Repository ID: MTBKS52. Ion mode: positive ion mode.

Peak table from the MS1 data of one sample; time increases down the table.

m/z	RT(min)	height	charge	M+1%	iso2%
258.883	12.33	1.7e1	-	-	-
166.967	12.33	1.4e1	-	-	-
125.959	12.33	1.3e1	-	-	-
242.886	12.33	1.2e1	-	-	-
185.988	12.34	2.0e1	-	-	-
130.964	12.35	2.9e1	-	-	-
119.016	12.36	9.9e0	-	-	-
327.241	12.37	2.4e1	-	-	-
195.994	12.39	3.6e1	-	-	-
113.014	12.39	3.1e1	-	-	-
144.985	12.39	1.5e1	-	-	-
143.959	12.40	5.4e1	-	-	-
301.138	12.40	7.1e0	-	-	-
223.988	12.40	5.8e1	-	-	-
167.995	12.44	5.1e0	-	-	-
125.964	12.46	1.5e1	-	-	-
301.131	12.46	1.4e1	-	-	-
100.011	12.46	1.3e1	-	-	-
102.503	12.46	6.1e0	-	-	-
143.965	12.47	7.1e1	-	-	-
139.991	12.47	4.3e1	-	-	-
113.966	12.47	3.6e1	-	-	-
183.971	12.47	2.0e1	-	-	-
124.953	12.47	1.3e1	-	-	-
149.992	12.48	1.8e1	-	-	-
110.520	12.48	1.4e1	-	-	-
113.019	12.50	4.6e1	-	-	-
275.911	12.51	1.1e1	-	-	-
140.993	12.54	4.6e1	-	-	-
130.969	12.54	3.0e1	-	-	-
154.972	12.55	6.1e1	-	-	-
139.983	12.56	3.8e1	-	-	-
130.973	12.56	2.8e1	-	-	-
518.378	12.56	1.1e1	-	-	-
142.986	12.57	1.8e1	-	-	-
115.972	12.57	1.1e1	-	-	-
100.510	12.58	6.1e1	-	-	-
474.326	12.58	1.2e1	-	-	-
113.018	12.59	4.5e1	-	-	-
243.890	12.59	2.3e1	-	-	-
